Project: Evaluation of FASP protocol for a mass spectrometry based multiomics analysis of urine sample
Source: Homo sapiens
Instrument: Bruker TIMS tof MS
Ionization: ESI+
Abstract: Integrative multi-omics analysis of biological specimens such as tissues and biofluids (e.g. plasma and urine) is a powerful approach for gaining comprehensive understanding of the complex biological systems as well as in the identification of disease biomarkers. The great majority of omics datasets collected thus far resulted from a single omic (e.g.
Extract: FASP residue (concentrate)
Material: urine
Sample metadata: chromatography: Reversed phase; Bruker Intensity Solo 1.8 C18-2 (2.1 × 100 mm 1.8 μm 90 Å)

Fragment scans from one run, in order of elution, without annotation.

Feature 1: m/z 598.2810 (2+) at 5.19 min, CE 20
70.0658:7 71.0687:6 110.0710:6 127.0860:17 129.1016:7 143.0812:8 145.0596:8 151.0596:15 167.0545:14 173.0940:10 187.1440:12 251.1474:11 286.1377:11 292.0994:7 314.0795:7 315.0921:9 366.1366:7 449.2321:10 498.2398:9 517.9554:7 536.2693:9 542.5386:8 576.4525:7 582.2484:7 591.2646:8 591.7582:7 592.2577:6 596.3162:8 598.2804:100 600.4783:18 600.6419:8 656.2651:8 657.3416:7 684.5057:7 694.8416:7 857.8865:7

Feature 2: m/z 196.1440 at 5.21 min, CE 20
41.0387:63 43.0174:87 53.0382:49 54.0337:81 55.0180:42 67.0531:59 68.0486:33 80.0490:42 82.0641:30 94.0512:59 95.0594:100 107.0607:73 109.0754:48 123.0561:76 133.0390:48 150.0914:46 151.0478:36 152.0195:28 153.0653:46 196.1440:51

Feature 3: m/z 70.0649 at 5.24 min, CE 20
53.0380:47 70.0647:100

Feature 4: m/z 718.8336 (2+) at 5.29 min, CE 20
86.0584:6 120.0513:8 121.0280:7 152.1817:7 155.0803:20 171.0752:12 173.0897:12 186.1219:7 189.0855:10 204.0853:8 224.1083:11 228.1029:6 240.0971:14 258.1090:6 286.1389:9 287.1385:10 345.1355:7 351.1569:6 357.2067:7 383.1906:7 384.1943:8 470.2352:6 538.7640:7 553.2813:7 568.2930:7 582.5432:8 635.2883:13 664.3033:7 665.8152:7 717.0068:7 718.8340:100 720.3399:33 721.8320:8 722.3498:7 739.3578:6 789.3579:7

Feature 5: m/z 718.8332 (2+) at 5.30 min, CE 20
70.0646:22 115.0854:8 129.1015:5 151.0852:5 168.0381:5 171.0761:6 173.0909:8 186.1266:5 187.0897:5 188.1016:8 189.0879:5 213.1039:8 221.0904:5 224.1013:6 242.0980:6 244.1317:4 258.1064:15 266.1501:5 283.1747:5 286.1413:7 297.1066:5 327.1320:7 376.1899:6 383.1963:8 453.2414:5 621.6876:5 630.6267:4 635.2847:5 710.3394:5 710.9894:5 713.0137:5 718.8312:100 720.3400:42 720.8386:17 721.3466:10 772.7446:7

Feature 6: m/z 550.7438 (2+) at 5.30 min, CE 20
45.0325:30 55.0532:30 56.0488:21 70.0636:65 82.0642:30 110.0700:60 116.0701:100 130.0490:34 154.0601:34 155.0319:29 167.0816:23 173.0518:28 185.0548:27 204.1372:22 216.0306:26 223.1078:26 230.0842:22 241.0898:30 254.0770:25 284.0616:24 351.1329:23 387.6964:22 398.1010:23 401.2158:24 403.2176:24 426.6990:23 452.2479:21 539.1912:22 545.5892:22 547.7315:32 549.1633:43 552.2648:22 612.2756:25 645.5717:24 985.4232:40 986.4177:21

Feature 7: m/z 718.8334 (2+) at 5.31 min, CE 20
42.0337:5 56.0487:5 70.0653:7 72.0818:5 126.0889:5 138.0542:6 145.0609:7 154.0598:8 155.0823:7 171.0768:11 173.0915:18 182.0822:5 189.0853:9 201.0869:7 283.1403:8 286.1417:10 309.6547:5 311.1374:7 329.1044:7 345.1398:5 383.1908:6 397.1719:5 412.2013:6 414.1820:5 483.7353:5 547.2701:6 582.2772:5 589.7587:5 607.0099:5 635.2835:7 688.3647:7 718.8326:100 720.3353:29 720.8416:26 721.3402:8 1093.5178:5

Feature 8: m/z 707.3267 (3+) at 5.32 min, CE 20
43.0539:67 70.0670:95 121.0299:68 127.0370:64 147.0972:64 155.0616:88 159.0775:58 217.0822:58 218.1126:54 224.1368:58 242.0733:62 274.0903:75 292.0694:62 296.1736:89 301.1483:64 328.1603:56 355.1764:57 365.1780:68 382.2065:85 391.1353:64 392.1120:63 495.9174:65 508.9311:85 527.1785:69 560.8167:93 622.7745:100 644.4856:72 671.7250:62 689.5566:90 700.2876:67 701.9932:86 705.1339:64 709.8909:80 747.8660:62 749.8569:59 757.1524:59

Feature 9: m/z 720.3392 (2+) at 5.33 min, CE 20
44.0495:6 60.0432:5 70.0650:14 73.0276:7 121.0275:6 138.0533:9 143.0804:8 143.1184:12 171.0756:33 173.0925:9 187.1057:6 189.0858:18 258.1082:8 272.1217:5 274.0898:6 283.1387:6 286.1387:7 300.1178:26 329.1422:6 383.1902:8 461.2162:6 463.2208:5 475.0706:9 499.2482:6 515.2186:6 635.2788:17 635.7905:18 636.2877:13 642.7188:6 667.3207:5 718.0842:7 718.8320:44 720.3397:100 778.3960:7 812.8496:6 970.7428:8

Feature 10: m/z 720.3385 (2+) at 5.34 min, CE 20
70.0648:5 129.1026:22 143.1170:9 167.0348:4 168.0637:7 171.0771:10 173.0894:5 189.0869:12 254.1098:6 263.0869:5 268.1252:5 272.1251:8 273.1199:4 286.1375:9 300.1186:9 305.0224:4 383.1899:5 384.1516:4 386.1613:6 397.1710:11 442.2122:4 491.2542:6 495.2215:4 511.2113:6 563.2683:5 595.2715:4 635.2860:27 635.7903:15 636.2892:6 653.3179:5 696.3278:5 697.3359:7 718.8334:35 720.3389:100 814.3641:5 884.4130:5

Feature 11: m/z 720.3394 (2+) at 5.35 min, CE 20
70.0647:8 86.0584:9 126.0535:6 129.1011:6 143.1176:11 171.0762:20 186.1231:11 189.0873:53 196.1294:6 197.0436:8 208.1085:6 226.1178:8 258.1065:10 272.1232:11 274.0942:6 280.1264:5 286.1381:13 300.1157:6 316.1549:5 440.2132:6 494.1862:6 496.2669:6 581.2670:6 592.8160:6 635.2857:24 635.3242:6 635.7836:23 648.8105:8 662.4808:6 711.3322:7 718.8373:32 720.3409:100 721.8502:12 722.3488:7 781.5468:7 884.4018:7

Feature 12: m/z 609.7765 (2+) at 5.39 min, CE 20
70.0657:27 101.0717:15 114.0557:11 116.0703:18 120.0805:13 131.0450:11 143.0801:22 163.0848:10 185.0893:10 202.0521:9 218.0890:11 225.1050:11 228.1318:11 279.1316:44 312.1308:13 341.1067:10 368.1000:12 386.7595:15 410.6932:13 420.1812:12 447.2051:9 509.9059:12 540.2495:11 553.2707:12 561.0056:10 569.9241:12 595.7884:11 600.7748:14 601.2607:14 609.7756:100 611.5250:17 623.8878:10 730.2570:10 757.9666:15 765.6357:10 789.0000:9
